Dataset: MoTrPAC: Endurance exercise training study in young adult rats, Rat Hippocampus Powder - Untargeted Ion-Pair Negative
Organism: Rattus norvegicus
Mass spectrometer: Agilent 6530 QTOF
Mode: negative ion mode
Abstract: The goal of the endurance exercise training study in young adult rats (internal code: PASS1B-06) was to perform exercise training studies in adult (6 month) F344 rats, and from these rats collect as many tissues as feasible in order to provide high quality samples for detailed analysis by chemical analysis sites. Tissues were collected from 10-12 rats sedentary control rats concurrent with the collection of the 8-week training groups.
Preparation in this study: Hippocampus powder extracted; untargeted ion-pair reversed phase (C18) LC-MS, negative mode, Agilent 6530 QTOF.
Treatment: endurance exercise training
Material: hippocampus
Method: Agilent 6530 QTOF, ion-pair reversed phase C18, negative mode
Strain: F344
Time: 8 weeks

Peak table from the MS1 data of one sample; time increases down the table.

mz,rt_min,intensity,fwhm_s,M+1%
985.055,10.53,1.6e3,8,-
604.006,10.53,1.2e3,5,-
991.082,10.54,4.7e3,5,40
830.189,10.54,4.1e3,5,41
1013.058,10.54,2.6e3,6,51
795.261,10.56,4.6e3,4,74
509.140,10.56,4.5e3,6,24
798.236,10.56,3.3e3,6,58
654.004,10.56,2.9e3,7,21
937.151,10.56,2.9e3,5,44
1081.382,10.56,2.5e3,5,86
874.151,10.56,2.3e3,5,44
877.263,10.56,1.9e3,4,-
959.128,10.56,1.6e3,5,-
594.117,10.56,1.6e3,4,-
912.088,10.56,1.3e3,6,-
588.033,10.56,1.2e3,7,-
760.960,10.56,1.1e3,5,-
515.090,10.58,2.9e3,5,-
512.116,10.58,2.0e3,6,54
591.143,10.58,1.7e3,5,-
738.981,10.58,1.6e3,8,-
685.046,10.58,1.5e3,3,-
600.066,10.58,1.5e3,6,-
347.150,10.61,1.4e3,5,-
685.987,10.63,1.9e3,8,26
622.992,10.64,5.1e3,6,21
707.968,10.64,3.6e3,7,-
792.946,10.64,2.1e3,5,-
645.010,10.64,1.4e3,8,-
877.923,10.64,1.4e3,6,-
793.100,10.66,2.3e3,6,43
847.137,10.66,2.1e3,7,49
665.155,10.66,1.7e3,8,39
878.079,10.66,1.4e3,5,-
771.114,10.68,2.1e3,8,41
913.087,10.68,1.4e3,9,-
543.965,10.68,1.3e3,12,-
790.125,10.68,1.3e3,6,-
828.114,10.71,2.5e3,5,47
533.172,10.71,2.2e3,8,-
1057.152,10.71,1.9e3,5,43
976.088,10.71,1.6e3,8,54
891.110,10.73,3.5e3,7,34
1035.174,10.73,3.0e3,5,36
869.127,10.73,3.0e3,9,31
463.113,10.73,2.1e3,6,-
910.118,10.73,1.7e3,5,-
745.035,10.74,1.1e3,5,-
621.039,10.76,4.8e3,6,26
504.945,10.76,1.3e3,8,-
1096.578,10.76,1.2e3,5,86
482.962,10.78,2.4e3,8,-
427.022,10.79,2.0e3,5,-
826.012,10.79,1.9e3,5,-
1127.197,10.79,1.6e3,4,-
667.125,10.79,1.1e3,7,48
1028.147,10.81,4.7e3,5,40
1006.164,10.81,4.6e3,5,50
342.044,10.81,3.6e3,6,-
1050.128,10.81,2.7e3,5,39
419.988,10.81,2.1e3,6,-
641.130,10.81,1.7e3,4,-
729.059,10.81,1.7e3,5,-
1072.112,10.81,1.5e3,4,63
1170.106,10.81,1.4e3,6,74
364.027,10.81,1.2e3,5,-
775.177,10.81,1.1e3,4,-
1192.090,10.83,5.3e3,5,47
865.021,10.83,1.8e3,9,-
777.054,10.83,1.3e3,5,-
240.051,10.83,1.3e3,5,-
893.003,10.84,3.7e3,9,41
755.075,10.84,3.1e3,7,46
432.126,10.84,2.3e3,6,-
827.054,10.84,1.5e3,7,-
879.970,10.84,1.5e3,7,-
776.110,10.86,3.4e3,8,40
1087.132,10.86,2.5e3,4,-
914.985,10.86,2.1e3,8,-
1065.896,10.88,2.6e3,8,36
851.043,10.88,1.9e3,8,-
587.980,10.88,1.7e3,12,54
621.922,10.88,1.5e3,11,-
1050.943,10.89,2.7e3,5,37
603.957,10.89,2.4e3,6,21
558.901,10.89,2.1e3,12,-
788.047,10.89,1.6e3,8,-
561.907,10.89,1.5e3,11,-
625.942,10.89,1.3e3,13,25
1078.930,10.91,4.2e3,6,33
549.953,10.91,3.4e3,8,17
1122.894,10.91,1.8e3,6,-
1072.922,10.91,1.7e3,5,-
739.204,10.91,1.7e3,10,58
590.952,10.91,1.5e3,11,-
521.007,10.91,1.4e3,6,-
1068.905,10.91,1.3e3,7,-
628.915,10.91,1.3e3,5,-
606.929,10.91,1.2e3,8,-
1094.903,10.91,1.1e3,6,-
612.948,10.93,5.1e3,10,21
634.930,10.93,2.9e3,9,-
1100.912,10.93,1.8e3,8,-
631.955,10.93,1.6e3,9,-
1087.881,10.93,1.3e3,8,-
1152.207,10.93,1.2e3,6,-
719.907,10.94,2.0e3,8,-
768.182,10.94,1.5e3,7,-
674.030,10.96,1.6e3,5,-
652.047,10.98,4.0e3,7,26
662.216,10.99,1.8e3,6,-
462.191,11.06,1.5e3,11,-
663.048,11.06,1.3e3,6,-
132.924,11.19,4.1e3,35,-
178.977,11.21,3.5e3,8,-
459.194,11.21,1.2e3,6,-
100.934,11.23,3.0e3,5,-
443.182,11.23,2.7e3,8,-
84.991,11.23,2.5e3,8,-
945.131,11.23,2.4e3,6,46
241.010,11.23,1.4e3,13,-
379.296,11.23,1.3e3,7,32
1146.068,11.24,3.8e3,9,38
130.993,11.24,1.4e3,10,-
115.921,11.26,2.8e3,15,-
194.989,11.26,2.3e3,8,-
112.986,11.28,3.9e3,10,-
535.088,11.28,2.3e3,5,-
226.995,11.28,2.1e3,11,-
161.913,11.28,1.3e3,11,-
1082.170,11.29,1.6e3,5,74
838.128,11.29,1.5e3,7,54
209.004,11.29,1.2e3,8,-
377.190,11.31,2.1e3,13,-
63.993,11.31,1.4e3,5,-
395.148,11.34,1.4e3,22,-
940.617,11.34,1.3e3,4,66
59.014,11.36,4.1e3,5,-
982.023,11.36,2.4e3,9,-
999.319,11.36,1.6e3,8,47
892.070,11.36,1.6e3,6,48
852.138,11.36,1.5e3,5,-
886.062,11.36,1.5e3,5,-
889.030,11.36,1.4e3,5,-
1084.295,11.36,1.1e3,8,58
930.025,11.38,1.7e3,5,-
908.047,11.38,1.6e3,8,-
1015.005,11.38,1.5e3,7,-
1106.278,11.38,1.3e3,8,52
1182.630,11.38,1.2e3,4,101
1191.257,11.38,1.1e3,6,-
1193.626,11.38,1.1e3,4,-
656.828,11.39,1.3e3,7,-
852.085,11.46,4.9e3,7,27
1022.036,11.46,2.8e3,7,39
1191.992,11.46,1.4e3,6,-
937.058,11.48,5.1e3,6,28
915.077,11.48,4.4e3,5,32
1107.012,11.48,2.1e3,6,33
1041.333,11.48,1.1e3,6,-
811.118,11.49,1.7e3,5,-
1055.345,11.51,1.4e3,7,54
913.918,11.51,1.2e3,7,78
402.297,11.52,2.7e3,6,24
910.149,11.52,1.9e3,7,57
919.020,11.52,1.1e3,7,-
366.265,11.54,5.2e3,7,26
372.214,11.54,4.2e3,7,33
59.015,11.54,3.7e3,8,-
399.323,11.54,3.3e3,8,34
369.241,11.54,1.5e3,5,-
339.302,11.56,1.8e3,8,36
119.036,11.56,1.2e3,8,-
231.943,11.57,1.6e3,7,-
612.250,11.59,2.4e3,6,52
477.185,11.67,3.4e3,8,-
168.990,11.67,2.9e3,6,-
259.001,11.69,1.6e3,7,-
116.928,11.69,1.3e3,35,-
784.149,11.71,1.5e3,6,-
996.742,11.74,1.9e3,38,-
825.291,11.76,1.5e3,7,45
822.133,11.79,2.0e3,6,32
357.312,11.81,2.7e3,8,-
1166.697,11.84,1.6e3,33,-
161.913,11.84,1.2e3,38,-
339.302,11.89,5.1e3,9,24
244.986,11.89,3.6e3,9,-
656.831,11.89,2.2e3,37,-
485.334,11.92,1.2e3,11,-
59.015,11.94,4.4e3,10,-
509.190,11.94,1.5e3,12,30
180.990,11.94,1.4e3,9,-
276.992,11.94,1.3e3,11,-
741.809,11.96,2.5e3,41,-
486.876,11.96,2.0e3,23,-
571.854,11.96,1.6e3,37,-
826.787,11.99,2.3e3,32,-
343.261,11.99,1.2e3,8,-
